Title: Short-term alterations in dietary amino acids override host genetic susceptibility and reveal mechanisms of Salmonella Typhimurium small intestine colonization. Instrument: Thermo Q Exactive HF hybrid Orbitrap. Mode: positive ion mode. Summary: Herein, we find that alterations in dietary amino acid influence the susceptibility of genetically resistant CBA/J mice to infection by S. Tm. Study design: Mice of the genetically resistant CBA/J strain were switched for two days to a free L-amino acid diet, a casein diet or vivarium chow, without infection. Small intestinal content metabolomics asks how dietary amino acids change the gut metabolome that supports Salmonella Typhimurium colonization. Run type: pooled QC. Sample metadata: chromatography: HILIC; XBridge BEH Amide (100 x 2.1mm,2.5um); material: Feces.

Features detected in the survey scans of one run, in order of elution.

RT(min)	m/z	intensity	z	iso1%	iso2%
5.72	498.288	7.7e5	1	30	-
5.72	264.108	7.5e5	-	-	-
5.72	362.155	5.9e5	-	-	-
5.72	227.102	5.1e5	-	-	-
5.72	84.045	5.1e5	-	-	-
5.72	310.161	4.7e5	-	-	-
5.72	170.600	4.4e5	-	-	-
5.72	221.095	1.3e6	1	8	-
5.72	171.738	1.1e6	-	-	-
5.72	578.230	6.4e5	1	31	-
5.72	661.267	5.1e5	1	36	-
5.73	170.603	1.1e6	-	-	-
5.73	208.064	9.1e5	-	-	-
5.73	205.082	6.2e5	-	-	-
5.73	231.097	4.5e5	-	-	-
5.73	172.166	1.6e6	1	10	-
5.73	224.078	1.0e6	-	-	-
5.73	111.148	7.3e5	-	-	-
5.73	518.181	5.3e5	-	-	-
5.74	74.096	3.0e6	-	-	-
5.74	186.087	1.5e6	-	-	-
5.74	295.129	5.8e5	-	-	-
5.74	871.367	4.3e5	1	55	-
5.74	267.134	3.3e6	1	14	-
5.74	241.154	2.9e6	-	-	-
5.74	310.176	8.3e5	-	-	-
5.74	213.087	5.0e5	-	-	-
5.75	384.115	3.0e6	1	16	-
5.75	517.177	1.9e6	-	-	-
5.75	303.071	1.6e6	1	20	-
5.75	447.208	9.5e5	1	22	-
5.75	621.327	8.8e5	-	-	-
5.75	356.155	7.4e5	-	-	-
5.75	555.133	7.2e5	-	-	-
5.75	245.149	4.9e5	-	-	-
5.75	342.129	2.2e6	1	17	-
5.75	190.107	8.1e5	-	-	-
5.76	162.076	2.0e6	-	-	-
5.76	413.123	4.3e5	1	38	-
5.76	539.159	1.1e6	1	25	-
5.76	519.115	8.8e5	-	-	-
5.76	143.082	5.4e5	-	-	-
5.77	138.055	1.0e6	1	9	-
5.77	276.158	9.4e5	2	29	-
5.77	246.133	5.4e5	1	14	-
5.77	162.076	2.2e6	-	-	-
5.78	147.121	6.0e5	-	-	-
5.78	404.186	4.9e5	1	19	-
5.78	279.134	1.3e6	-	-	-
5.78	154.162	6.7e5	-	-	-
5.78	271.122	4.5e5	-	-	-
5.81	144.048	4.2e5	1	8	-
5.81	122.071	1.0e6	1	7	-
5.82	209.103	1.4e6	1	10	-
5.82	146.129	5.1e5	-	-	-
5.82	407.116	2.2e6	1	16	3
5.82	402.160	1.5e6	-	-	-
5.82	423.090	1.1e6	1	14	-
5.83	221.092	5.2e5	-	-	-
5.85	118.086	3.4e6	-	-	-
5.85	138.055	7.9e5	-	-	-
5.91	233.150	6.3e5	1	12	-
5.92	72.081	3.6e6	-	-	-
5.92	228.146	1.8e6	1	11	-
5.92	104.071	4.3e5	-	-	-
5.93	74.096	3.3e6	-	-	-
5.93	136.076	1.8e6	-	-	-
5.93	486.292	5.7e5	-	-	-
5.93	508.274	4.4e5	1	26	-
5.94	165.055	2.4e6	-	-	-
5.94	126.136	1.7e6	-	-	-
5.95	168.066	7.3e5	1	12	-
5.95	86.060	5.3e5	-	-	-
5.95	211.105	4.9e5	-	-	-
5.96	189.123	1.8e6	1	9	-
5.96	119.049	1.3e6	-	-	-
5.96	688.387	5.9e5	1	32	-
5.96	810.411	5.6e5	-	-	-
5.96	708.428	4.7e5	-	-	-
5.97	223.108	9.8e5	-	-	-
5.98	282.142	6.7e5	1	14	-
5.98	182.076	4.2e5	-	-	-
5.99	434.189	6.6e5	1	17	-
5.99	512.269	6.1e5	1	24	-
5.99	788.429	5.6e5	-	-	-
5.99	260.160	1.3e6	-	-	-
6.00	204.063	1.3e6	1	11	-
6.00	91.055	1.7e6	1	8	-
6.00	213.123	6.6e5	1	15	-
6.00	363.155	5.7e5	1	20	-
6.01	147.044	2.7e6	1	11	-
6.01	119.049	2.7e6	1	9	-
6.01	230.125	8.4e5	-	-	-
6.01	490.287	6.0e5	-	-	-
6.01	357.213	5.2e5	-	-	-
6.02	95.049	1.1e6	1	8	-
6.02	306.145	8.1e5	1	17	-
6.02	224.139	4.8e5	-	-	-
6.03	663.898	5.6e5	-	-	-
6.03	184.085	5.5e5	-	-	-
